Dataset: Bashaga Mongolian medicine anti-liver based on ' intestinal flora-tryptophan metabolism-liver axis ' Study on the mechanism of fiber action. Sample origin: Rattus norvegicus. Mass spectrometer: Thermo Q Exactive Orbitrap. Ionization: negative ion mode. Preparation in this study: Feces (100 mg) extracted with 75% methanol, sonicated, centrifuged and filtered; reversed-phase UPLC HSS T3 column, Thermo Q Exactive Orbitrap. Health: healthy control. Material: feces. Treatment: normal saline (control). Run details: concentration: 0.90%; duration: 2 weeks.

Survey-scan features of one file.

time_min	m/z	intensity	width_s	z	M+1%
12.26	109.9983	5.2e4	21	-	-
12.26	211.8821	4.5e4	24	-	-
12.26	305.9263	4.1e4	34	-	-
12.26	117.0192	3.9e4	22	-	-
12.26	620.8348	3.4e4	45	-	-
12.26	658.8351	3.2e4	21	-	-
12.26	757.7816	3.1e4	30	-	-
12.30	161.0095	3.7e5	39	1	6
12.30	196.0257	1.2e5	36	-	-
12.30	118.9256	1.1e5	15	-	-
12.30	171.0303	6.8e4	32	-	-
12.30	362.7145	5.1e4	21	-	-
12.30	266.0433	5.1e4	15	-	-
12.30	107.0237	4.8e4	26	-	-
12.30	149.9867	4.6e4	17	-	-
12.30	402.8956	4.5e4	41	-	-
12.30	145.0145	4.4e4	19	-	-
12.30	136.0141	3.8e4	34	-	-
12.30	155.0352	3.4e4	17	-	-
12.30	606.4813	3.4e4	19	-	-
12.33	182.9185	1.8e5	15	-	-
12.33	142.9228	1.5e5	15	-	-
12.33	203.0204	1.1e5	34	-	-
12.33	187.0253	1.1e5	36	-	-
12.33	144.0192	9.8e4	21	-	-
12.33	184.9139	8.7e4	11	-	-
12.33	188.9032	7.9e4	13	-	-
12.33	228.9044	7.1e4	11	-	-
12.33	115.8861	6.8e4	64	-	-
12.33	239.9447	6.4e4	15	-	-
12.33	247.9417	5.9e4	6	-	-
12.33	521.2576	5.8e4	13	-	-
12.33	102.9365	5.4e4	11	-	-
12.33	243.9950	5.4e4	11	-	-
12.33	328.8301	5.4e4	24	-	-
12.33	230.8808	4.3e4	11	-	-
12.33	209.0660	2.3e4	22	-	-
12.33	179.0353	2.1e4	21	-	-
12.33	148.0141	2.0e4	43	-	-
12.33	163.0252	1.9e4	17	-	-
12.33	163.9396	1.5e4	21	-	-
12.37	106.0033	2.4e5	28	-	-
12.37	218.9056	2.0e5	36	-	-
12.37	226.9088	2.0e5	17	-	-
12.37	107.9549	9.3e4	32	-	-
12.37	553.3201	9.3e4	17	-	-
12.37	591.1810	9.1e4	13	-	-
12.37	676.1579	8.4e4	11	-	-
12.37	235.8435	8.3e4	26	-	-
12.37	116.0241	8.0e4	34	-	-
12.37	538.3728	6.8e4	13	-	-
12.37	131.0351	5.9e4	11	-	-
12.37	243.8825	5.3e4	34	-	-
12.37	219.9464	5.3e4	11	-	-
12.37	762.5367	4.3e4	11	-	-
12.37	176.0457	4.2e4	13	-	-
12.37	248.9731	2.0e4	11	-	-
12.37	169.9986	1.8e4	13	-	-
12.37	212.0207	1.8e4	17	-	-
12.41	506.2037	1.9e5	13	-	-
12.41	169.0146	1.8e5	47	-	-
12.41	397.2260	1.3e5	13	-	-
12.41	132.0191	1.3e5	39	-	-
12.41	199.0254	1.3e5	26	-	-
12.41	121.9983	1.2e5	30	-	-
12.41	121.0031	8.7e4	30	-	-
12.41	163.9110	8.7e4	32	-	-
12.41	139.9282	7.6e4	26	-	-
12.41	519.2417	6.4e4	15	-	-
12.41	109.0030	5.9e4	24	-	-
12.41	197.0097	5.2e4	11	-	-
12.41	114.0084	5.0e4	15	-	-
12.41	589.1382	4.9e4	9	-	-
12.41	175.0253	4.6e4	24	-	-
12.41	143.9210	4.6e4	13	-	-
12.41	281.9918	3.2e4	17	-	-
12.41	164.0091	2.2e4	43	-	-
12.41	165.9156	2.1e4	13	-	-
12.41	541.3205	2.0e4	13	-	-
12.41	146.0098	2.0e4	17	-	-
12.41	509.3301	2.0e4	19	-	-
12.41	186.0301	1.9e4	11	-	-
12.41	119.0238	1.8e4	26	-	-
12.44	118.9256	1.2e5	9	-	-
12.44	141.0196	9.8e4	45	-	-
12.44	639.8406	8.3e4	58	-	-
12.44	118.0034	5.5e4	19	-	-
12.44	236.9789	4.4e4	21	-	-
12.44	117.0195	4.0e4	13	-	-
12.44	158.0349	3.8e4	34	-	-
12.44	537.8733	2.1e4	15	-	-
12.48	383.1895	2.7e5	6	-	-
12.48	580.9702	1.7e5	9	-	-
12.48	605.4784	8.1e4	28	-	-
12.48	582.9459	6.2e4	15	-	-
12.48	809.7950	4.2e4	21	-	-
12.48	489.2138	3.9e4	13	-	-
12.48	234.9720	1.9e4	17	-	-
12.51	578.9725	1.8e5	9	-	-
12.51	326.8344	1.1e5	26	-	-
